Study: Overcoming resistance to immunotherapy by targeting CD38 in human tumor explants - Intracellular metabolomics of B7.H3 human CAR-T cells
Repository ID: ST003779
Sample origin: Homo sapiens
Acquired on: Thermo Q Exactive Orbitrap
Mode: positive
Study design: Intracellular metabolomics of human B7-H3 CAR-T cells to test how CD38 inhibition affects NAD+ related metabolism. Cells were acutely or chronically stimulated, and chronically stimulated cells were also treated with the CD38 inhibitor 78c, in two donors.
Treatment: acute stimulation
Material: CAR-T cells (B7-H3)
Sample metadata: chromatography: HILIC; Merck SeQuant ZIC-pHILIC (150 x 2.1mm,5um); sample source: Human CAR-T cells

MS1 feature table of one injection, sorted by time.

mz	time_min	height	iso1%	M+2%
229.130	8.54	1.5e6	12	-
357.141	8.54	1.5e6	15	-
172.061	8.54	1.2e6	-	-
246.109	8.54	9.4e5	-	-
302.099	8.54	8.9e5	-	-
282.119	8.54	8.6e5	-	-
220.082	8.54	8.1e5	-	-
292.114	8.54	6.2e5	-	-
261.072	8.54	5.6e5	-	-
242.114	8.54	5.5e5	-	-
200.056	8.54	5.4e5	-	-
322.077	8.54	5.3e5	-	-
264.108	8.54	4.8e5	-	-
197.093	8.54	4.8e5	-	-
410.083	8.54	4.0e5	-	-
142.050	8.54	3.7e5	-	-
213.095	8.54	3.7e5	-	-
195.062	8.54	3.4e5	-	-
403.116	8.54	3.4e5	-	-
276.196	8.54	3.0e5	-	-
162.040	8.54	3.0e5	-	-
195.077	8.56	1.4e6	11	-
153.066	8.56	9.1e5	-	-
128.034	8.56	8.5e5	-	-
218.066	8.56	5.7e5	-	-
336.022	8.56	3.9e5	-	-
348.056	8.56	3.8e5	-	-
225.072	8.56	3.5e5	-	-
421.184	8.56	3.2e5	-	-
266.064	8.56	3.2e5	-	-
258.045	8.58	1.0e6	-	-
235.030	8.58	9.4e5	-	-
147.040	8.58	8.8e5	-	-
278.087	8.58	6.3e5	-	-
338.342	8.58	5.3e5	-	-
276.072	8.58	5.0e5	-	-
140.034	8.58	4.9e5	-	-
285.072	8.58	4.6e5	-	-
346.125	8.58	4.4e5	-	-
186.059	8.58	4.4e5	-	-
130.050	8.58	4.3e5	-	-
289.055	8.58	4.2e5	-	-
303.069	8.58	4.1e5	-	-
164.056	8.58	3.9e5	-	-
121.040	8.58	3.6e5	-	-
214.033	8.58	3.4e5	-	-
246.061	8.58	3.4e5	-	-
257.049	8.58	3.1e5	-	-
219.050	8.58	3.1e5	-	-
191.067	8.60	2.3e6	9	-
174.040	8.60	1.7e6	-	-
203.055	8.60	1.4e6	-	-
307.066	8.60	6.1e5	-	-
341.059	8.60	5.6e5	-	-
146.045	8.60	5.5e5	-	-
192.087	8.60	5.1e5	-	-
232.043	8.60	4.5e5	-	-
243.048	8.60	3.9e5	-	-
168.113	8.62	9.4e5	-	-
306.082	8.62	5.4e5	-	-
147.029	8.64	1.3e6	-	-
236.014	8.64	8.3e5	-	-
110.024	8.64	5.7e5	-	-
201.087	8.65	2.0e6	10	-
148.061	8.65	1.7e6	-	-
263.088	8.65	1.6e6	-	-
162.076	8.65	1.4e6	-	-
143.034	8.65	1.1e6	-	-
238.092	8.65	7.2e5	-	-
189.985	8.65	5.2e5	-	-
129.018	8.65	5.0e5	-	-
314.085	8.65	4.2e5	-	-
221.066	8.65	4.1e5	-	-
323.072	8.65	3.4e5	-	-
177.044	8.67	1.4e6	-	-
111.092	8.67	7.1e5	-	-
603.067	8.67	3.6e5	-	-
718.023	8.67	3.0e5	-	-
336.053	8.69	2.2e6	-	-
707.077	8.69	1.4e6	-	-
287.044	8.69	1.1e6	-	-
721.056	8.69	1.0e6	-	-
495.064	8.69	1.0e6	-	-
660.065	8.69	6.6e5	-	-
79.229	8.69	4.9e5	-	-
550.064	8.69	4.2e5	-	-
79.007	8.69	4.0e5	-	-
79.451	8.69	3.6e5	-	-
79.228	8.69	3.4e5	-	-
274.092	8.71	2.1e6	14	-
391.054	8.71	1.5e6	-	-
179.041	8.71	1.5e6	-	-
342.045	8.71	1.4e6	-	-
450.048	8.71	1.0e6	-	-
605.064	8.71	8.2e5	-	-
552.061	8.71	7.8e5	53	87
389.057	8.71	7.2e5	-	-
658.068	8.71	5.7e5	-	-
662.062	8.71	5.5e5	-	-
236.077	8.71	4.6e5	-	-
285.047	8.73	1.8e6	-	-
503.052	8.73	1.5e6	-	-
393.051	8.73	1.4e6	-	-
442.060	8.73	1.4e6	-	-
283.050	8.73	1.0e6	-	-
198.098	8.73	9.5e5	-	-
190.035	8.73	8.3e5	-	-
395.048	8.73	7.5e5	-	-
301.075	8.73	7.4e5	-	-
607.061	8.73	6.7e5	-	-
505.049	8.73	5.7e5	-	-
292.103	8.73	4.7e5	-	-
208.046	8.73	4.7e5	-	-
181.038	8.73	4.6e5	-	-
344.042	8.73	4.0e5	-	-
243.061	8.73	3.8e5	-	-
294.082	8.73	3.8e5	-	-
380.049	8.73	3.5e5	-	-
144.066	8.73	3.3e5	-	-
656.071	8.73	3.3e5	-	-
118.050	8.73	3.1e5	-	-
210.061	8.73	3.1e5	-	-
293.098	8.75	5.2e5	-	-
609.058	8.75	4.2e5	-	-
191.084	8.75	4.1e5	-	-
174.998	8.75	3.9e5	-	-
289.042	8.75	3.0e5	-	-
147.077	8.77	1.9e6	-	-
237.108	8.77	1.4e6	-	-
269.061	8.77	1.0e6	-	-
310.113	8.77	9.9e5	-	-
166.085	8.77	5.2e5	-	-
78.067	8.79	2.5e6	-	-
245.077	8.79	1.1e6	-	-
74.060	8.79	1.1e6	-	-
207.098	8.79	7.1e5	-	-
457.140	8.79	7.0e5	-	-
307.026	8.79	6.3e5	-	-
124.073	8.79	5.7e5	-	-
387.084	8.79	5.6e5	-	-
328.114	8.79	5.0e5	-	-
84.045	8.79	4.0e5	-	-
226.082	8.79	3.8e5	-	-
86.096	8.79	3.3e5	-	-
244.093	8.81	2.5e6	-	-
550.134	8.81	2.3e6	-	-
445.164	8.81	1.9e6	-	-
422.051	8.81	1.5e6	-	-
164.091	8.81	1.4e6	20	-
549.137	8.81	1.3e6	-	-
344.073	8.81	1.3e6	-	-
518.039	8.81	1.2e6	-	-
412.118	8.81	1.2e6	-	-
388.081	8.81	1.1e6	-	-
430.176	8.81	9.9e5	-	-
114.066	8.81	9.0e5	-	-
447.051	8.81	8.3e5	-	-
343.077	8.81	6.2e5	-	-
458.123	8.81	6.1e5	-	-
117.076	8.81	5.4e5	-	-
404.130	8.81	3.6e5	-	-
414.065	8.83	1.2e6	-	-
126.103	8.83	8.3e5	-	-
390.165	8.83	7.5e5	-	-
292.156	8.83	6.1e5	-	-
225.048	8.83	3.2e5	-	-
258.220	8.85	2.4e6	-	-
258.088	8.85	1.9e6	-	-
305.084	8.85	1.3e6	-	-
258.137	8.85	1.3e6	-	-
258.080	8.85	1.2e6	-	-
211.119	8.85	9.6e5	-	-
367.137	8.85	6.3e5	-	-
132.117	8.85	3.7e5	-	-
198.088	8.85	3.5e5	-	-
255.109	8.87	2.6e6	14	-
261.605	8.87	1.6e6	-	-
698.265	8.87	8.1e5	-	-
469.198	8.87	6.7e5	-	-
389.180	8.88	1.7e6	-	-
176.092	8.88	1.3e6	-	-
384.066	8.88	1.2e6	-	-
294.109	8.88	8.4e5	-	-
175.073	8.88	7.9e5	-	-
185.102	8.88	7.2e5	-	-
221.019	8.88	7.0e5	-	-
71.073	8.88	6.1e5	-	-
296.066	8.90	2.4e6	-	-
133.074	8.90	2.1e6	-	-
98.984	8.90	1.2e6	-	-
537.195	8.90	7.0e5	-	-
240.100	8.90	6.9e5	-	-
129.102	8.90	5.9e5	-	-
197.056	8.90	3.2e5	-	-
110.080	8.90	3.1e5	-	-
114.066	8.92	1.7e6	-	-
261.117	8.92	1.6e6	-	-
100.112	8.92	1.1e6	-	-
135.096	8.92	1.1e6	-	-
318.077	8.92	6.2e5	-	-
